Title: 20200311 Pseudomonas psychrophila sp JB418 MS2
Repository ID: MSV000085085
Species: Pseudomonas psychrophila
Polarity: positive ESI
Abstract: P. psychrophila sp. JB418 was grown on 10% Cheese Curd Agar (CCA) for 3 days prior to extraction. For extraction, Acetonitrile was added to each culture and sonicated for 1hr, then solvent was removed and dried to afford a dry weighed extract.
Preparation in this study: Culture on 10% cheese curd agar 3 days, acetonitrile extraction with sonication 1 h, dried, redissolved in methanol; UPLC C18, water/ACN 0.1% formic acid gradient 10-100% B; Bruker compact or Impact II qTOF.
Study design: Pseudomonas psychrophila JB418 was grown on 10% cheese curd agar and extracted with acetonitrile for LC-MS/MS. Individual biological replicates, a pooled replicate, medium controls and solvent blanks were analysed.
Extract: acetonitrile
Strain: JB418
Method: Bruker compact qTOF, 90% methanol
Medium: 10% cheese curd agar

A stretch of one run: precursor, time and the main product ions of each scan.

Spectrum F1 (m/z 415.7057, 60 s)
x = np.array([148.097, 155.081, 169.064, 183.149, 188.093, 195.117, 200.104, 201.088, 212.111, 217.132, 221.125, 225.078, 233.154, 234.104, 237.122, 238.118, 245.123, 259.986, 263.132, 272.135, 273.135, 291.977, 293.162, 293.690, 294.169, 302.152, 312.102, 315.184, 328.943, 332.677, 356.207, 375.193, 403.182, 404.178, 405.169, 410.887])
rel = np.array([1070, 1323, 1225, 1926, 1186, 1245, 3969, 3833, 1050, 1050, 1245, 1109, 1323, 1167, 1109, 1148, 1439, 1265, 1809, 2081, 2392, 1070, 3637, 1206, 1070, 1089, 1186, 2392, 1284, 1128, 1343, 2490, 9999, 2412, 1265, 1089])

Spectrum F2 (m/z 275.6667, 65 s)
x = np.array([145.971, 149.071, 151.976, 152.123, 157.102, 161.024, 162.980, 173.000, 175.021, 175.121, 178.142, 181.093, 185.113, 186.092, 187.000, 188.031, 191.030, 191.940, 193.924, 195.914, 196.088, 197.128, 206.904, 206.983, 207.008, 208.994, 209.979, 217.013, 219.946, 221.056, 232.180, 233.136, 239.148, 240.153, 256.185, 266.122])
rel = np.array([1144, 1362, 851, 1095, 1289, 1046, 949, 1046, 1800, 1484, 973, 900, 4013, 1167, 1654, 900, 1849, 925, 949, 1727, 949, 1800, 973, 1095, 1338, 1119, 925, 1046, 1144, 1095, 1095, 1192, 9999, 1289, 1727, 925])

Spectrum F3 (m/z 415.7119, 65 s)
x = np.array([153.065, 155.082, 166.050, 169.015, 170.882, 173.156, 183.142, 188.100, 189.092, 200.102, 200.148, 201.092, 202.089, 209.103, 223.091, 236.908, 244.124, 255.106, 257.043, 272.129, 272.188, 273.137, 294.159, 295.173, 298.225, 315.173, 315.191, 315.222, 335.659, 375.171, 386.160, 398.193, 403.188, 404.167, 404.196, 411.192])
rel = np.array([1341, 2666, 984, 912, 1020, 1145, 2646, 3972, 912, 1878, 1020, 5634, 2110, 1020, 948, 966, 1109, 2147, 1001, 3274, 1323, 1074, 984, 1074, 1234, 1878, 1825, 1163, 1216, 1699, 1055, 966, 9999, 3576, 1699, 1001])

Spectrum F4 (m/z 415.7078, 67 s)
x = np.array([153.062, 155.079, 183.136, 183.151, 188.091, 200.100, 200.159, 201.089, 202.091, 204.901, 218.105, 263.134, 271.008, 272.138, 272.182, 276.969, 278.923, 288.953, 293.157, 310.832, 314.173, 315.211, 324.101, 324.393, 329.248, 337.038, 344.123, 344.948, 351.181, 352.918, 356.210, 375.182, 390.228, 403.174, 404.165, 405.187])
rel = np.array([2135, 1111, 1765, 1918, 3115, 9999, 2201, 4401, 2048, 1329, 3137, 2179, 1438, 4792, 1263, 1242, 1220, 1155, 4792, 1198, 1198, 1982, 1394, 1242, 1329, 1263, 1155, 1242, 1198, 1307, 1177, 2221, 1351, 8564, 2287, 2004])

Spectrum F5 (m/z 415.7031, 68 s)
x = np.array([153.067, 155.080, 155.114, 166.100, 171.054, 175.113, 183.122, 183.155, 188.093, 189.092, 195.069, 200.106, 200.155, 201.083, 202.092, 217.147, 227.114, 232.937, 236.883, 255.112, 272.136, 285.131, 293.159, 302.114, 305.887, 314.073, 315.174, 316.188, 318.093, 355.733, 386.188, 389.208, 391.191, 403.176, 404.184, 405.194])
rel = np.array([809, 786, 676, 786, 775, 864, 631, 720, 3122, 620, 1605, 2115, 587, 3278, 1539, 620, 908, 609, 1572, 676, 1816, 620, 565, 609, 642, 665, 1871, 1207, 587, 676, 775, 565, 620, 9999, 2358, 1019])

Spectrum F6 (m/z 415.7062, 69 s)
x = np.array([150.094, 155.080, 167.096, 175.112, 177.047, 183.140, 184.956, 188.090, 199.021, 200.098, 200.113, 200.186, 201.085, 202.090, 237.123, 263.144, 272.137, 273.135, 274.149, 285.916, 289.168, 293.162, 293.183, 303.181, 304.960, 309.076, 310.074, 315.174, 351.682, 352.990, 357.676, 375.179, 403.176, 403.294, 404.179, 404.226])
rel = np.array([1027, 1871, 588, 674, 577, 1658, 577, 3239, 695, 1658, 1412, 781, 2995, 1294, 834, 845, 2812, 1027, 663, 952, 610, 1005, 641, 567, 641, 599, 727, 1850, 588, 727, 962, 1037, 9999, 887, 620, 984])

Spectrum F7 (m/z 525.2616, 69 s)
x = np.array([145.057, 147.075, 148.078, 149.048, 152.073, 167.086, 169.063, 182.957, 187.046, 202.095, 209.128, 216.813, 220.076, 227.109, 243.152, 244.131, 245.086, 245.139, 264.137, 267.991, 273.947, 277.005, 282.136, 286.863, 294.884, 328.230, 349.425, 354.866, 355.968, 373.923, 374.437, 388.156, 392.999, 409.957, 412.098, 484.984])
rel = np.array([731, 7900, 928, 776, 731, 882, 1416, 882, 882, 1157, 867, 822, 1035, 1872, 731, 9999, 1035, 1416, 1035, 746, 913, 1218, 1066, 807, 746, 761, 731, 1005, 928, 776, 853, 837, 761, 837, 1157, 913])

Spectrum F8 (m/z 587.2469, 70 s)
x = np.array([157.037, 162.089, 164.881, 171.085, 198.086, 200.101, 213.096, 228.123, 229.096, 230.112, 230.133, 235.072, 240.015, 244.095, 246.114, 247.120, 255.165, 257.927, 263.140, 264.127, 341.149, 342.152, 353.144, 353.212, 361.953, 368.043, 372.932, 389.167, 407.179, 407.235, 408.182, 419.413, 426.173, 514.941, 551.225, 551.275])
rel = np.array([509, 610, 724, 603, 476, 529, 449, 516, 563, 778, 503, 529, 456, 771, 845, 1983, 416, 476, 1849, 1160, 9999, 4055, 710, 449, 416, 550, 442, 1394, 1568, 462, 416, 496, 1012, 516, 663, 556])

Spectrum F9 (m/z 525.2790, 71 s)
x = np.array([146.012, 147.076, 150.915, 155.975, 168.024, 169.008, 170.883, 179.803, 204.907, 216.832, 227.111, 239.083, 244.129, 245.132, 249.099, 254.155, 276.999, 285.081, 286.942, 294.823, 305.985, 312.925, 323.839, 329.830, 334.977, 346.024, 348.946, 353.185, 356.279, 361.869, 361.896, 365.810, 367.922, 399.702, 447.174, 451.273])
rel = np.array([422, 3891, 304, 304, 316, 360, 360, 348, 310, 341, 770, 298, 9999, 1006, 304, 403, 664, 335, 528, 298, 348, 472, 323, 310, 379, 385, 335, 360, 397, 316, 298, 385, 323, 329, 348, 323])

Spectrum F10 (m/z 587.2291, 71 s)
x = np.array([162.104, 171.081, 182.118, 192.095, 198.090, 230.111, 247.124, 248.124, 256.122, 263.144, 264.132, 265.134, 277.038, 305.143, 309.078, 341.150, 342.156, 342.189, 353.141, 355.679, 356.163, 371.165, 377.176, 379.912, 379.980, 389.172, 390.179, 391.186, 407.190, 408.177, 426.174, 463.258, 476.335, 551.230, 552.280, 569.227])
rel = np.array([717, 1518, 726, 755, 1160, 1151, 1991, 1019, 802, 3916, 2829, 849, 726, 1170, 764, 9999, 3584, 1783, 1198, 1066, 859, 1811, 915, 792, 811, 3508, 1754, 698, 2839, 1170, 1056, 802, 717, 1452, 811, 953])

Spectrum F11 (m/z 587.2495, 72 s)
x = np.array([145.092, 147.014, 162.091, 226.119, 228.106, 244.154, 247.119, 248.125, 263.134, 264.122, 265.125, 275.153, 316.982, 319.105, 341.151, 342.157, 353.151, 356.182, 357.173, 371.149, 371.182, 372.175, 373.332, 373.685, 379.875, 389.178, 390.171, 402.979, 407.184, 408.178, 412.908, 416.323, 426.174, 433.350, 541.342, 551.231])
rel = np.array([530, 585, 554, 585, 791, 475, 593, 759, 2651, 759, 704, 720, 482, 482, 9999, 1938, 981, 641, 514, 475, 767, 665, 475, 846, 577, 3640, 593, 530, 997, 870, 570, 514, 1368, 514, 562, 554])

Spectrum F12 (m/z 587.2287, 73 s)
x = np.array([168.078, 228.105, 230.134, 242.113, 246.112, 247.115, 251.960, 263.138, 264.119, 265.145, 314.134, 318.938, 339.989, 341.148, 342.156, 353.150, 359.210, 363.840, 368.162, 371.156, 375.194, 389.167, 389.352, 390.172, 393.415, 407.183, 407.785, 408.198, 426.268, 449.803, 469.269, 481.185, 487.801, 551.249, 552.247, 553.225])
rel = np.array([654, 785, 594, 604, 1903, 1651, 725, 2810, 1258, 614, 695, 644, 735, 9999, 2658, 1420, 584, 846, 715, 856, 705, 2536, 685, 826, 584, 2215, 574, 886, 614, 584, 574, 574, 584, 665, 574, 584])

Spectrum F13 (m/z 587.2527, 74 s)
x = np.array([145.053, 162.093, 163.060, 174.092, 192.130, 198.095, 226.119, 228.108, 230.125, 244.085, 247.117, 248.120, 263.139, 264.129, 264.158, 287.855, 316.902, 328.013, 335.382, 341.151, 342.156, 353.148, 354.161, 371.160, 376.192, 389.167, 390.174, 407.182, 408.179, 426.186, 432.304, 469.976, 472.259, 545.229, 551.220, 569.220])
rel = np.array([668, 960, 788, 532, 495, 510, 983, 690, 570, 608, 803, 495, 4013, 953, 1133, 495, 585, 518, 652, 9999, 2588, 900, 608, 2265, 652, 3069, 1050, 2206, 878, 878, 563, 510, 555, 518, 1380, 570])

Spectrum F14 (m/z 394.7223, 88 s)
x = np.array([144.893, 157.109, 180.851, 181.092, 186.909, 193.032, 197.127, 197.155, 197.869, 198.128, 199.111, 209.989, 215.140, 223.089, 225.123, 227.103, 231.122, 234.131, 241.128, 242.134, 244.128, 252.901, 258.163, 258.197, 269.128, 270.135, 276.995, 286.153, 286.207, 287.159, 288.152, 294.179, 340.180, 353.222, 354.212, 371.236])
rel = np.array([728, 1581, 778, 790, 704, 876, 1692, 926, 1074, 852, 1803, 728, 975, 691, 1210, 2221, 741, 716, 9999, 1037, 1136, 815, 3049, 1197, 3654, 1074, 1111, 4665, 741, 765, 1025, 827, 1086, 1148, 1284, 4543])

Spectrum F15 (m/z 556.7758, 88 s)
x = np.array([179.075, 196.096, 197.089, 200.105, 206.080, 206.100, 207.083, 218.112, 225.087, 229.103, 242.155, 243.133, 244.139, 245.114, 245.145, 261.141, 340.208, 342.184, 354.167, 368.167, 368.678, 369.192, 383.171, 387.187, 425.201, 428.252, 430.705, 433.719, 434.218, 434.835, 436.753, 448.725, 449.219, 470.232, 483.931, 528.299])
rel = np.array([1417, 1417, 1544, 2357, 1354, 1752, 2531, 2165, 1290, 2549, 1560, 9999, 2070, 5380, 2627, 2866, 2276, 1752, 1991, 2149, 2023, 1306, 1767, 1322, 1592, 1512, 2785, 3217, 3454, 1322, 1338, 4282, 1958, 1894, 1385, 2070])

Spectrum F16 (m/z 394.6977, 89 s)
x = np.array([154.090, 157.110, 167.087, 183.113, 197.126, 198.130, 199.110, 199.918, 215.138, 225.116, 226.116, 227.102, 231.094, 237.094, 238.984, 241.131, 242.142, 243.134, 258.156, 259.168, 268.157, 269.126, 270.143, 280.936, 284.198, 285.161, 286.152, 287.164, 288.157, 312.186, 354.209, 355.221, 371.248, 372.247, 381.223, 382.200])
rel = np.array([1012, 1084, 964, 586, 2546, 626, 1864, 602, 674, 594, 819, 1831, 651, 602, 691, 9999, 1494, 1149, 5380, 602, 699, 4514, 674, 626, 594, 1366, 8988, 1743, 795, 787, 835, 586, 5253, 747, 739, 803])

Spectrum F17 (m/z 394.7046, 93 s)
x = np.array([148.088, 152.000, 153.111, 154.875, 157.105, 161.878, 179.111, 181.097, 184.935, 185.163, 197.128, 198.955, 199.112, 205.881, 222.914, 227.110, 241.088, 241.133, 243.132, 263.164, 269.122, 276.176, 279.085, 283.313, 286.150, 287.140, 317.026, 320.360, 336.386, 336.787, 371.249, 372.262])
rel = np.array([1122, 1527, 1384, 1432, 1719, 1312, 1409, 1527, 1193, 1432, 6562, 1217, 1766, 1217, 1289, 1289, 1981, 4487, 4104, 1122, 2959, 1337, 1169, 1098, 9999, 1098, 1289, 1384, 1193, 1193, 6347, 1169])

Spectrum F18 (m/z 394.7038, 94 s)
x = np.array([149.028, 154.085, 163.101, 165.051, 174.134, 197.131, 199.109, 212.052, 213.926, 215.135, 225.122, 226.117, 227.122, 241.121, 241.140, 243.128, 243.162, 249.045, 258.162, 261.986, 269.124, 270.126, 279.125, 286.151, 287.157, 289.161, 311.174, 326.189, 354.205, 355.199, 356.244, 371.241, 372.249, 372.327, 374.079, 382.204])
rel = np.array([831, 1269, 893, 878, 768, 3698, 1442, 1175, 768, 784, 815, 1238, 768, 909, 956, 3933, 1723, 799, 2680, 752, 1285, 1144, 862, 9999, 862, 784, 846, 768, 956, 1332, 784, 4606, 2163, 752, 940, 925])

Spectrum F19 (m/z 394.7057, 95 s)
x = np.array([154.087, 156.140, 157.061, 157.110, 175.122, 181.105, 186.125, 197.095, 197.127, 199.109, 216.986, 224.128, 225.134, 227.107, 235.004, 241.081, 241.127, 243.132, 244.016, 244.137, 246.071, 258.165, 263.904, 268.923, 269.122, 270.126, 285.169, 286.156, 287.176, 352.725, 354.224, 371.244, 372.234, 372.265, 382.214, 382.253])
rel = np.array([2259, 1496, 1921, 2597, 1554, 2259, 1638, 1496, 4123, 2910, 1666, 1526, 2541, 1526, 1526, 6523, 4040, 6777, 1440, 2712, 1610, 2937, 1694, 1582, 2203, 1723, 1723, 5537, 1582, 1526, 1694, 9999, 2231, 1468, 3955, 1836])

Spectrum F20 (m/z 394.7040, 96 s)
x = np.array([154.085, 157.116, 166.119, 197.129, 198.134, 199.040, 199.104, 200.112, 231.094, 239.966, 241.128, 243.135, 243.171, 244.141, 254.913, 258.152, 269.128, 285.090, 286.152, 286.264, 287.152, 311.159, 338.207, 354.189, 354.222, 358.439, 368.320, 370.755, 371.235, 372.242, 382.204])
rel = np.array([1451, 2549, 938, 8725, 1858, 956, 1770, 938, 885, 903, 5947, 6015, 1664, 1239, 956, 4035, 2724, 1468, 9999, 1451, 1239, 991, 1027, 1239, 1699, 991, 867, 1097, 7572, 1044, 991])

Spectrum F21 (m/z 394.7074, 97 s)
x = np.array([157.106, 172.071, 177.110, 181.117, 197.126, 199.101, 200.105, 213.089, 213.154, 215.142, 227.102, 229.126, 241.128, 242.088, 243.132, 244.151, 258.153, 258.180, 269.121, 285.165, 286.149, 286.207, 287.170, 329.179, 340.195, 354.164, 371.243, 371.293, 372.238, 382.218])
rel = np.array([1633, 987, 934, 1507, 4218, 1149, 1274, 1167, 1077, 2262, 2064, 987, 7216, 951, 6069, 2280, 4182, 1975, 2746, 1670, 9999, 1293, 1346, 1167, 951, 1041, 8564, 1437, 2406, 1095])

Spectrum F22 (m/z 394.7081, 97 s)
x = np.array([150.950, 152.112, 157.106, 181.098, 197.130, 198.129, 199.103, 199.142, 226.117, 227.105, 241.127, 242.126, 243.134, 244.138, 258.151, 259.157, 269.124, 286.152, 287.151, 308.162, 309.955, 329.186, 350.895, 354.205, 354.246, 365.180, 371.241, 372.177, 372.238, 372.284, 381.228, 382.197, 382.228])
rel = np.array([1362, 1186, 1416, 1716, 9184, 1557, 1044, 2230, 2424, 2070, 2407, 1664, 5502, 1628, 2990, 1044, 1468, 9999, 1822, 1929, 1274, 1841, 1557, 2141, 1062, 1080, 5751, 1221, 2070, 1575, 2018, 1468, 1433])

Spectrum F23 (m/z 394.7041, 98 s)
x = np.array([154.084, 157.111, 181.097, 186.128, 197.127, 197.156, 198.133, 199.108, 215.147, 231.099, 241.079, 241.132, 243.132, 244.134, 256.160, 261.147, 269.119, 270.127, 275.151, 284.932, 285.220, 286.149, 287.156, 288.164, 312.191, 326.881, 329.178, 354.163, 354.207, 371.240, 372.241, 381.219, 381.266, 382.206])
rel = np.array([4465, 1864, 1162, 1218, 3930, 1864, 1734, 2842, 1033, 1310, 2435, 4704, 7787, 2103, 1439, 1365, 2287, 1421, 1476, 1273, 1328, 9281, 1771, 1291, 1015, 1125, 1052, 1125, 1033, 9999, 1531, 1550, 1365, 2048])

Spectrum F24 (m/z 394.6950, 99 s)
x = np.array([153.103, 154.083, 157.107, 157.152, 164.071, 197.129, 198.132, 199.108, 213.083, 215.139, 227.096, 227.118, 231.154, 241.085, 241.128, 241.148, 242.128, 243.135, 244.141, 251.926, 258.156, 269.130, 271.934, 284.153, 286.153, 296.848, 329.041, 340.194, 354.201, 359.067, 371.243, 372.235, 372.265, 381.220, 382.197, 383.264])
rel = np.array([1077, 2153, 3115, 1077, 1366, 7826, 1135, 4751, 1038, 1153, 1115, 1597, 1096, 1423, 2614, 1981, 1115, 9999, 1423, 1019, 2058, 2558, 1019, 1019, 8232, 1019, 1211, 1922, 1096, 1077, 8500, 2096, 1366, 1058, 1597, 1557])

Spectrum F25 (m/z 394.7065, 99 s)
x = np.array([154.089, 157.106, 163.088, 178.097, 181.107, 182.113, 197.134, 198.124, 199.106, 215.139, 225.129, 227.100, 241.081, 241.133, 242.131, 243.135, 244.143, 258.155, 258.172, 259.166, 269.126, 286.148, 286.924, 287.163, 303.908, 308.157, 310.031, 323.176, 338.686, 342.998, 354.229, 371.242, 371.274, 372.238, 381.237, 382.207])
rel = np.array([2479, 2641, 1451, 1129, 1653, 1371, 5161, 2479, 1572, 1391, 1230, 1532, 4091, 6308, 1976, 9999, 2197, 1512, 1553, 1109, 4172, 6957, 1230, 1411, 1089, 1290, 1169, 1129, 1149, 1149, 1915, 7558, 4033, 3266, 1169, 3125])

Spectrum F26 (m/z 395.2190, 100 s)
x = np.array([154.091, 157.110, 167.080, 181.103, 197.131, 198.138, 198.151, 199.114, 208.112, 209.088, 215.137, 225.132, 226.116, 226.146, 227.106, 241.130, 242.135, 243.131, 252.094, 258.156, 258.192, 259.161, 269.123, 270.133, 284.075, 285.170, 286.152, 287.153, 287.203, 336.204, 353.230, 354.211, 371.243, 372.243, 381.224, 382.221])
rel = np.array([792, 2099, 551, 1056, 3000, 585, 757, 1698, 855, 654, 970, 643, 1629, 476, 2180, 9877, 2575, 2306, 671, 5585, 740, 1159, 4436, 1090, 597, 631, 9999, 1687, 528, 516, 505, 2019, 5776, 1664, 568, 1268])

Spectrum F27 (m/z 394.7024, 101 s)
x = np.array([151.014, 163.085, 181.092, 186.127, 197.135, 198.127, 199.118, 199.139, 209.085, 213.097, 225.130, 227.105, 241.094, 241.129, 243.134, 244.145, 247.038, 258.150, 258.171, 269.124, 269.161, 286.154, 286.243, 315.075, 340.186, 354.204, 355.212, 364.225, 371.239, 371.303, 372.253, 374.240, 381.231])
rel = np.array([1405, 1625, 1817, 1681, 6171, 2783, 2561, 2176, 1955, 1405, 1570, 1350, 1488, 5454, 6254, 1983, 1350, 2920, 2259, 3608, 1955, 6171, 1488, 1433, 1433, 2590, 1377, 1322, 9999, 1846, 2866, 1488, 1736])

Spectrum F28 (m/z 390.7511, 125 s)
x = np.array([147.077, 149.028, 155.160, 169.130, 181.134, 182.137, 183.144, 197.126, 197.170, 210.169, 211.141, 223.059, 225.090, 227.102, 228.174, 244.132, 244.189, 245.140, 259.103, 270.827, 284.912, 286.161, 292.196, 292.942, 301.055, 305.177, 309.148, 310.829, 313.280, 317.675, 324.047, 324.223, 326.262, 329.175, 341.246, 343.238])
rel = np.array([2614, 1037, 1587, 685, 1649, 892, 768, 820, 2717, 778, 1670, 1058, 820, 1120, 737, 9999, 913, 1379, 788, 903, 685, 840, 747, 726, 747, 685, 757, 1120, 871, 768, 716, 674, 674, 892, 1587, 851])

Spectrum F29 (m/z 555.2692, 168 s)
x = np.array([150.088, 185.168, 186.146, 196.107, 198.113, 209.122, 231.170, 232.174, 244.143, 245.119, 258.131, 261.902, 270.856, 273.147, 273.182, 274.182, 275.203, 277.003, 284.925, 285.243, 309.183, 310.184, 311.190, 339.181, 353.871, 357.196, 357.241, 358.742, 389.321, 396.952, 403.277, 431.979, 432.245, 446.020, 497.480, 517.386])
rel = np.array([1305, 1095, 886, 1063, 1160, 982, 4621, 853, 2431, 1352, 1482, 966, 918, 934, 9999, 1964, 901, 1401, 1111, 966, 9452, 4057, 1014, 918, 886, 1482, 1031, 853, 1031, 1240, 1240, 901, 886, 918, 1031, 901])

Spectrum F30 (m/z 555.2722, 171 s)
x = np.array([164.104, 180.120, 210.118, 212.133, 215.044, 219.942, 227.183, 228.186, 231.169, 255.169, 263.167, 263.205, 273.180, 274.182, 275.177, 291.226, 292.163, 309.180, 309.214, 310.194, 313.887, 324.862, 339.191, 357.212, 374.201, 376.226, 377.820, 392.179, 401.719, 414.676, 415.809, 418.845, 419.378, 422.261, 434.789, 468.809])
rel = np.array([793, 1391, 954, 922, 954, 825, 1570, 809, 2846, 1149, 1068, 809, 9999, 2929, 1036, 939, 922, 9965, 1780, 2346, 1133, 842, 939, 1343, 825, 825, 1036, 971, 1181, 954, 922, 842, 825, 809, 987, 1084])

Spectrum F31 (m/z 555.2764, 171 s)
x = np.array([147.083, 150.095, 164.117, 174.116, 180.080, 198.112, 209.128, 213.148, 227.170, 230.141, 231.167, 239.132, 244.122, 244.151, 245.127, 255.172, 262.173, 273.183, 274.183, 297.180, 303.936, 309.180, 310.181, 311.201, 328.119, 328.826, 336.195, 339.184, 343.380, 343.939, 357.199, 357.254, 373.714, 375.255, 386.742, 396.863])
rel = np.array([1010, 1207, 763, 1478, 751, 1219, 1293, 813, 788, 1428, 1835, 837, 1503, 899, 1946, 1096, 899, 9999, 2364, 1120, 825, 9579, 1551, 788, 714, 751, 776, 1428, 726, 801, 2192, 961, 726, 862, 726, 751])

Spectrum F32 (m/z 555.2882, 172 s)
x = np.array([145.047, 152.122, 160.093, 162.888, 174.116, 181.101, 185.165, 196.121, 202.822, 212.129, 226.121, 227.174, 231.182, 234.124, 255.166, 263.131, 263.178, 273.183, 274.181, 297.185, 303.943, 309.180, 310.180, 311.190, 324.177, 337.213, 339.183, 340.192, 347.040, 352.304, 352.711, 357.215, 365.789, 375.211, 392.189, 400.713])
rel = np.array([1135, 721, 1595, 709, 1135, 958, 756, 945, 815, 1158, 768, 2340, 2778, 934, 698, 674, 815, 9999, 2624, 934, 839, 8900, 2080, 780, 685, 792, 1170, 674, 698, 745, 733, 1950, 792, 650, 1088, 745])

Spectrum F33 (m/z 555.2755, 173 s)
x = np.array([152.111, 152.994, 163.065, 164.109, 174.114, 195.122, 196.092, 196.118, 198.112, 212.128, 227.179, 230.138, 231.174, 245.113, 254.844, 255.157, 263.189, 273.184, 274.183, 309.181, 309.228, 309.982, 310.183, 312.223, 314.874, 324.355, 339.187, 357.205, 358.208, 359.724, 384.068, 392.871, 410.992, 419.263, 454.398, 469.364])
rel = np.array([1897, 1025, 957, 1914, 1196, 1025, 974, 974, 1572, 1384, 1606, 1452, 2051, 2136, 1008, 1179, 1025, 9999, 3811, 8769, 1042, 957, 1658, 1230, 1247, 1162, 1555, 1640, 1179, 1025, 974, 957, 1042, 1316, 940, 1094])

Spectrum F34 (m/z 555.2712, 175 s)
x = np.array([152.110, 160.103, 164.105, 169.051, 174.115, 185.174, 200.867, 209.159, 212.127, 216.119, 227.175, 230.153, 231.170, 244.125, 248.158, 268.799, 273.182, 274.185, 297.198, 309.184, 310.179, 310.216, 311.198, 339.186, 339.214, 340.221, 357.203, 362.800, 375.034, 375.215, 381.414, 394.403, 424.691, 428.290, 436.122, 472.340])
rel = np.array([440, 577, 1017, 395, 820, 425, 395, 455, 820, 410, 1130, 493, 1616, 577, 599, 478, 9999, 410, 395, 5502, 1434, 478, 470, 1032, 554, 470, 1146, 463, 493, 402, 448, 417, 402, 425, 432, 432])

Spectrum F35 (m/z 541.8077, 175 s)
x = np.array([147.079, 164.038, 181.057, 181.138, 211.913, 216.099, 225.125, 227.106, 233.002, 244.130, 245.135, 246.132, 248.107, 264.136, 278.088, 281.935, 303.125, 339.937, 355.171, 380.131, 397.429, 404.487, 406.674, 406.751, 413.204, 431.216, 440.252, 447.352, 449.220, 462.129, 484.150, 492.730, 515.781, 530.304, 536.907, 539.264])
rel = np.array([1268, 521, 1132, 468, 351, 748, 410, 390, 625, 9999, 1542, 436, 338, 364, 345, 397, 605, 338, 384, 553, 345, 345, 416, 494, 527, 345, 521, 377, 345, 416, 390, 371, 345, 865, 338, 358])

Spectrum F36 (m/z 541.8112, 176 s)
x = np.array([147.077, 172.875, 181.136, 195.054, 198.113, 199.128, 208.132, 216.112, 217.120, 225.167, 227.097, 228.096, 231.991, 244.129, 245.129, 245.156, 245.187, 246.134, 301.127, 322.696, 327.395, 333.908, 363.923, 376.172, 380.387, 397.283, 410.247, 431.221, 435.901, 440.126, 449.830, 466.240, 469.168, 504.656, 507.559, 526.728])
rel = np.array([539, 653, 570, 632, 756, 560, 508, 912, 560, 560, 787, 715, 529, 9999, 2269, 984, 611, 632, 601, 560, 580, 601, 601, 684, 591, 746, 622, 705, 529, 746, 580, 580, 591, 580, 518, 643])

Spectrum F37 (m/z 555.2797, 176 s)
x = np.array([158.070, 160.098, 164.107, 180.107, 182.088, 186.161, 195.966, 196.131, 198.109, 212.153, 215.139, 227.176, 230.143, 231.168, 232.174, 244.117, 248.147, 255.159, 273.178, 309.181, 310.181, 311.182, 330.282, 339.195, 343.348, 348.218, 357.200, 357.381, 358.370, 372.917, 377.142, 392.197, 399.771, 406.166, 416.330, 462.776])
rel = np.array([701, 1073, 1279, 963, 1678, 701, 715, 1224, 1128, 798, 688, 1720, 1279, 2256, 1321, 1197, 1059, 715, 9999, 6835, 2063, 991, 1114, 1457, 798, 894, 1775, 1004, 812, 688, 715, 743, 729, 812, 784, 825])

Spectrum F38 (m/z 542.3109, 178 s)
x = np.array([145.068, 147.078, 169.133, 176.112, 181.098, 198.124, 198.982, 225.139, 226.065, 244.131, 245.004, 245.131, 289.806, 313.283, 343.189, 355.160, 357.236, 364.862, 387.883, 388.381, 390.870, 405.454, 410.253, 420.905, 427.210, 427.365, 441.949, 443.741, 449.281, 454.243, 455.837, 476.838, 482.660, 483.509, 508.243, 515.757])
rel = np.array([414, 1787, 367, 319, 604, 302, 314, 331, 343, 9999, 314, 1083, 319, 343, 308, 384, 361, 349, 396, 325, 337, 361, 343, 319, 337, 325, 308, 355, 308, 308, 361, 325, 319, 314, 438, 467])

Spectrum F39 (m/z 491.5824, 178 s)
x = np.array([145.051, 163.060, 165.075, 179.117, 219.121, 220.124, 221.135, 229.112, 231.172, 247.120, 249.130, 263.133, 266.124, 279.123, 354.838, 355.173, 356.160, 387.862, 409.189, 434.221, 449.235, 450.218, 450.727, 467.234])
rel = np.array([4267, 1910, 2263, 3117, 6957, 2949, 1985, 2263, 9999, 2059, 2561, 2448, 2394, 2041, 4841, 3154, 2522, 1910, 2003, 2003, 2800, 5971, 3896, 4731])

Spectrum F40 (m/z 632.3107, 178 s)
x = np.array([168.100, 177.999, 178.954, 184.893, 197.126, 215.140, 216.140, 225.121, 228.178, 231.093, 241.080, 241.987, 243.135, 244.128, 259.097, 260.091, 287.944, 308.982, 309.143, 326.134, 354.157, 354.192, 372.179, 376.204, 379.883, 393.132, 397.387, 426.192, 447.740, 469.690, 484.780, 512.658, 534.250, 565.234, 571.847, 591.659])
rel = np.array([912, 1070, 1035, 947, 1316, 9999, 947, 3352, 1175, 1123, 3210, 895, 6894, 1280, 3825, 912, 1017, 895, 929, 947, 2280, 1053, 2210, 877, 842, 912, 1070, 1070, 983, 842, 929, 877, 877, 1368, 842, 1000])
